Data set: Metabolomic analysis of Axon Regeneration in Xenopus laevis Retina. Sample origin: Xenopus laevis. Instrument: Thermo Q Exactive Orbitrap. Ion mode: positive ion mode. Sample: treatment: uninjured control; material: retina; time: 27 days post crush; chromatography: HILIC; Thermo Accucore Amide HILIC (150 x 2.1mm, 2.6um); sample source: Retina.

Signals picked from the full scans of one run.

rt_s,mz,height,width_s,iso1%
118,159.112,2.2e5,6,-
119,328.138,9.7e5,9,14
119,393.381,1.5e5,8,-
119,241.183,1.5e5,25,-
121,87.702,1.6e5,10,-
121,210.133,1.6e5,45,-
122,88.112,1.6e6,4,-
122,79.990,8.9e5,4,-
122,608.384,7.9e5,10,41
122,84.058,6.0e5,8,-
122,349.182,4.4e5,4,-
122,389.256,3.7e5,10,-
122,393.208,3.6e5,4,-
122,533.386,3.5e5,8,-
122,296.242,3.5e5,45,-
122,284.337,3.2e5,7,-
122,655.399,2.8e5,8,-
122,334.158,2.8e5,12,-
122,524.315,2.8e5,7,-
122,665.464,2.4e5,15,-
122,506.323,2.3e5,14,-
122,699.425,2.3e5,14,-
122,796.540,1.7e5,10,-
122,369.427,1.7e5,12,-
122,350.166,1.7e5,23,-
122,403.192,1.4e5,16,-
122,138.091,1.3e5,13,-
122,326.157,1.2e5,26,-
122,789.318,1.1e5,8,-
123,400.305,4.5e5,22,-
123,692.405,3.7e5,13,-
124,578.904,5.4e5,16,-
124,554.904,4.2e5,6,-
124,564.888,3.5e5,7,-
124,540.888,2.5e5,5,-
124,557.178,2.3e5,16,-
124,336.310,2.2e5,20,-
124,736.430,1.8e5,19,-
124,376.260,1.7e5,14,-
124,581.915,1.6e5,5,-
124,454.372,1.5e5,15,-
124,168.065,1.5e5,21,-
124,571.930,1.4e5,6,-
124,87.702,1.2e5,25,-
125,250.200,5.2e5,103,15
125,123.055,3.6e5,23,-
125,367.283,2.7e5,5,-
125,190.086,2.4e5,8,-
125,597.909,2.2e5,6,-
125,206.102,2.2e5,24,-
125,420.331,2.0e5,27,-
125,418.271,1.7e5,17,-
125,366.320,1.7e5,14,-
125,680.478,1.6e5,6,-
125,595.930,1.5e5,6,-
125,393.367,1.4e5,6,-
125,523.861,1.1e5,10,-
126,100.087,7.7e5,12,-
127,322.134,3.2e5,17,-
127,180.087,2.7e5,14,-
127,278.066,1.9e5,7,-
127,168.123,1.7e5,24,-
127,217.077,1.6e5,23,-
127,190.107,1.4e5,21,-
127,300.308,1.2e5,17,-
127,220.117,1.2e5,28,-
128,139.069,1.2e5,13,-
131,708.509,2.2e5,21,-
131,339.252,1.3e5,14,-
134,179.063,4.1e5,15,-
134,325.117,3.1e5,14,-
134,199.001,2.9e5,7,-
134,394.352,2.7e5,15,-
134,328.141,1.8e5,5,-
134,456.205,1.7e5,13,-
134,219.094,1.6e5,7,-
134,252.019,1.6e5,5,-
134,406.231,1.5e5,14,-
134,264.091,1.3e5,9,-
135,198.097,1.3e6,17,-
135,325.153,1.1e6,6,-
135,195.122,1.1e6,23,12
135,460.268,1.0e6,16,32
135,462.348,1.0e6,5,23
135,488.357,9.2e5,4,31
135,429.371,8.5e5,5,28
135,69.045,7.0e5,4,-
135,308.242,7.0e5,23,-
135,132.102,6.9e5,4,-
135,444.330,6.5e5,5,-
135,268.211,6.1e5,18,19
135,284.339,5.9e5,10,-
135,220.090,5.8e5,8,-
135,421.316,5.7e5,5,32
135,483.164,5.6e5,16,31
135,393.285,5.5e5,7,16
135,173.107,5.5e5,15,-
135,312.289,5.3e5,4,-
135,258.278,5.2e5,5,-
135,574.909,5.1e5,5,17
135,115.123,4.8e5,31,-
135,652.409,4.6e5,4,27
135,432.237,4.6e5,14,38
135,277.077,4.5e5,21,-
135,404.234,4.2e5,14,-
135,114.128,4.1e5,32,-
135,327.133,4.0e5,14,-
135,296.294,3.5e5,4,-
135,365.156,3.5e5,4,-
135,257.178,3.3e5,23,-
135,361.094,3.3e5,5,-
135,438.377,3.2e5,5,-
135,153.138,3.1e5,4,-
135,321.130,3.0e5,4,-
135,452.320,3.0e5,5,36
135,342.101,3.0e5,7,-
135,526.430,3.0e5,4,-
135,434.265,3.0e5,5,40
135,399.249,2.9e5,7,-
135,568.340,2.8e5,8,-
135,350.325,2.7e5,17,-
135,430.242,2.7e5,15,-
135,380.336,2.6e5,5,-
135,322.294,2.6e5,5,-
135,591.936,2.6e5,8,-
135,482.404,2.6e5,14,-
135,119.118,2.4e5,7,-
135,444.307,2.4e5,5,-
135,283.174,2.2e5,5,-
135,390.239,2.2e5,4,-
135,428.336,2.1e5,4,-
135,396.331,2.0e5,5,-
135,696.435,1.9e5,7,-
135,449.347,1.9e5,8,-
135,593.904,1.9e5,6,-
135,299.120,1.8e5,7,-
135,144.138,1.8e5,23,-
135,284.342,1.8e5,9,-
135,224.185,1.8e5,8,-
135,536.611,1.8e5,13,-
135,410.346,1.8e5,7,-
135,295.087,1.7e5,4,-
135,172.169,1.7e5,9,-
135,537.877,1.7e5,15,-
135,512.414,1.7e5,5,-
135,709.490,1.6e5,5,-
135,331.208,1.6e5,8,-
135,570.455,1.6e5,14,-
135,560.894,1.5e5,5,-
135,91.054,1.5e5,8,-
135,468.388,1.5e5,9,-
135,479.295,1.5e5,17,-
135,390.275,1.5e5,6,-
135,533.882,1.4e5,13,-
135,321.291,1.4e5,8,-
135,796.539,1.3e5,9,-
135,166.086,1.3e5,23,-
135,349.328,1.3e5,6,-
135,527.273,1.3e5,9,-
135,422.383,1.3e5,5,-
135,440.357,1.3e5,7,-
135,352.304,1.2e5,7,-
135,422.244,1.2e5,5,-
135,743.451,1.1e5,3,-
136,100.087,9.1e5,17,-
137,84.058,8.0e5,15,-
137,71.025,7.5e5,81,-
137,106.086,2.4e5,72,-
137,143.081,1.4e5,27,-
138,149.082,1.9e5,38,-
140,82.049,6.3e5,22,-
141,129.102,1.3e5,30,-
142,84.058,9.2e5,5,-
142,124.082,5.0e5,115,-
142,136.050,4.7e5,27,-
142,96.058,1.6e5,6,-
143,102.128,5.5e5,25,-
144,69.045,9.7e5,9,-
144,100.112,7.2e5,10,-
144,120.056,3.6e5,169,-
144,388.392,2.2e5,6,33
144,79.042,1.4e5,21,-
148,83.056,3.1e5,9,-
148,83.069,2.1e5,7,-
150,244.190,3.5e5,19,-
150,79.030,1.9e5,153,-
150,312.216,1.5e5,18,-
150,74.098,1.5e5,15,-
150,278.232,1.3e5,22,-
150,285.327,1.2e5,6,-
151,72.081,4.5e5,121,-
151,233.174,2.2e5,64,-
155,368.424,1.0e6,23,26
155,69.045,9.6e5,12,-
155,88.112,8.6e5,4,-
155,100.112,7.2e5,7,-
155,336.236,6.5e5,22,-
155,353.185,6.4e5,16,-
155,354.408,6.0e5,23,28
155,300.289,5.0e5,23,-
155,374.340,2.8e5,24,-
155,166.072,2.5e5,14,-
155,167.154,2.4e5,8,-
155,91.054,1.6e5,13,-
155,362.247,1.4e5,9,-
155,342.263,1.3e5,12,-
155,119.085,1.2e5,4,-
156,635.365,1.1e5,37,-
157,138.066,1.5e6,43,-
158,273.083,5.8e5,13,13
158,122.081,2.3e5,58,-
159,337.245,5.5e5,27,-
159,132.102,5.4e5,4,-
159,167.154,4.3e5,4,-
159,167.092,2.3e5,17,-
159,283.318,1.9e5,9,-
159,83.053,1.7e5,20,-
159,594.296,1.4e5,8,-
159,576.431,1.4e5,17,-
159,83.081,1.2e5,21,-
160,119.118,1.4e5,26,-
161,790.536,9.5e5,25,46
161,134.081,1.3e5,30,-
162,762.504,2.3e5,6,49
162,528.328,2.2e5,5,-
163,88.112,1.1e6,4,-
163,340.393,8.7e5,19,-
163,353.144,3.8e5,15,-
163,186.185,1.3e5,26,-
163,268.103,1.3e5,12,-
163,93.057,1.3e5,5,-
163,811.508,1.3e5,29,-
164,864.551,9.1e5,20,-
164,92.946,2.8e5,20,-
164,600.392,1.8e5,23,-
164,195.098,1.2e5,19,-
165,138.042,5.6e5,15,-
165,94.065,3.7e5,130,-
165,83.056,2.6e5,7,-
165,175.001,2.4e5,13,-
165,252.143,1.8e5,36,-
165,183.100,1.7e5,9,-
165,814.536,1.4e5,20,64
166,866.568,5.6e5,15,62
166,111.055,3.9e5,34,-
166,159.027,3.6e5,14,-
166,774.541,3.3e5,16,50
166,200.054,2.0e5,14,-
166,310.221,1.6e5,20,-
166,210.134,1.4e5,8,-
166,232.205,1.3e5,14,-
167,346.309,1.3e6,15,21
167,298.346,1.3e6,23,21
167,317.214,1.1e6,28,-
167,88.112,8.5e5,5,-
167,282.190,8.4e5,10,14
167,282.315,8.3e5,15,-
167,348.325,7.8e5,15,21
167,312.361,7.3e5,19,19
167,326.377,6.2e5,34,23
167,233.201,6.0e5,23,18
167,270.315,5.4e5,24,20
167,865.554,5.2e5,23,-
167,476.305,5.1e5,21,22
167,318.278,4.7e5,22,25
167,132.102,4.7e5,20,-
167,599.388,4.6e5,30,-
167,79.990,4.4e5,6,-
167,167.154,4.2e5,15,-
167,620.435,4.0e5,15,-
167,263.088,3.8e5,14,-
167,366.291,3.8e5,22,-
167,312.289,3.8e5,10,-
167,334.337,3.8e5,27,-
167,118.086,3.6e5,20,-
167,320.294,3.6e5,22,-
167,748.525,3.5e5,26,48
167,330.199,3.3e5,9,21
167,270.278,3.1e5,23,-
167,285.327,3.1e5,20,-
167,296.294,3.0e5,7,-
167,316.320,3.0e5,28,-
167,810.504,2.9e5,10,-
167,242.283,2.9e5,22,-
167,664.461,2.9e5,15,-
167,812.521,2.8e5,21,58
167,360.237,2.6e5,19,-
167,372.242,2.6e5,8,-
167,338.260,2.6e5,10,-
167,374.261,2.4e5,15,-
167,708.487,2.3e5,23,-
167,358.227,2.3e5,7,-
167,158.154,2.2e5,23,-
167,341.396,2.2e5,21,-
167,414.335,2.0e5,15,-
167,218.190,2.0e5,14,-
167,784.488,1.9e5,19,-
167,376.356,1.9e5,20,28
167,93.170,1.8e5,10,-
167,277.113,1.7e5,15,-
167,330.314,1.7e5,15,-
167,200.237,1.7e5,29,-
167,172.169,1.7e5,10,-
167,368.288,1.6e5,10,-
167,389.256,1.6e5,27,-
167,136.061,1.5e5,53,-
167,272.294,1.5e5,23,-
167,315.308,1.5e5,29,-
167,533.386,1.5e5,16,-
167,71.082,1.5e5,23,-
167,242.247,1.4e5,25,-
167,292.180,1.4e5,13,-
167,368.351,1.2e5,10,-
167,354.147,1.2e5,9,-
167,360.288,1.2e5,22,-
167,342.336,1.2e5,25,-
170,205.079,1.6e6,6,-
170,460.268,3.1e5,17,31
171,591.936,1.3e5,9,-
172,220.090,1.2e5,13,-
173,69.045,9.0e5,26,-
173,133.076,6.4e5,18,-
173,180.058,4.9e5,15,-
173,198.097,4.4e5,19,-
173,388.240,4.4e5,19,26
173,155.075,3.5e5,23,-
173,193.133,2.7e5,42,-
173,574.909,2.6e5,15,-
173,220.205,2.4e5,15,-
173,278.066,2.4e5,7,-
173,173.107,2.0e5,18,-
173,788.520,1.8e5,26,-
173,462.348,1.6e5,15,-
173,101.107,1.6e5,31,-
173,621.438,1.6e5,5,-
173,206.190,1.6e5,23,-
173,91.054,1.6e5,7,-
173,217.104,1.5e5,26,-
173,786.504,1.5e5,19,-
173,432.237,1.5e5,10,-
173,393.285,1.4e5,13,-
173,378.241,1.1e5,23,-
174,214.252,1.6e5,22,-
174,210.134,1.4e5,5,-
176,136.050,4.8e5,132,-
176,83.056,2.6e5,17,-
176,67.030,1.4e5,150,-
178,74.098,1.5e5,18,-
179,284.338,3.3e5,15,-
179,314.341,1.8e5,14,-
180,764.520,8.0e5,22,55
180,793.555,3.4e5,22,-
180,241.169,2.4e5,6,-
180,226.158,1.8e5,20,-
180,199.001,1.7e5,17,-
180,314.324,1.5e5,32,-
180,192.174,1.5e5,12,-
180,286.292,1.3e5,12,-
181,96.064,8.5e5,21,-
181,284.323,4.4e5,8,-
181,564.888,3.1e5,4,-
181,578.904,3.0e5,5,-
181,554.904,2.2e5,5,-
181,537.877,1.4e5,4,-
181,228.101,1.4e5,3,-
181,540.888,1.3e5,4,-
181,139.069,1.2e5,124,-
182,124.087,9.4e5,12,-
182,84.058,8.5e5,18,-
182,906.598,5.3e5,4,75
182,97.617,2.8e5,5,-
183,100.040,2.8e5,168,-
184,854.567,1.4e6,4,56
184,908.614,5.9e5,4,58
186,286.309,1.4e6,13,20
186,228.268,9.4e5,32,18
186,271.273,9.2e5,37,17
186,299.305,8.6e5,46,19
186,313.320,8.6e5,32,-
186,258.278,6.9e5,28,20
186,69.045,6.5e5,10,-
186,792.552,6.2e5,22,-
186,212.143,5.7e5,5,-
186,139.123,5.0e5,38,-
186,402.356,4.2e5,6,19
186,288.289,4.1e5,26,19
186,428.372,3.9e5,5,21
186,331.136,3.0e5,7,-
186,155.117,2.7e5,22,-
186,156.138,2.6e5,27,-
186,302.110,2.3e5,6,-
186,334.286,2.1e5,29,-
186,430.388,1.9e5,10,-
186,207.098,1.9e5,8,-
186,408.244,1.9e5,7,-
186,167.069,1.6e5,10,-
186,738.504,1.6e5,20,44
186,332.270,1.5e5,8,-
186,362.304,1.4e5,27,-
186,222.185,1.4e5,7,-
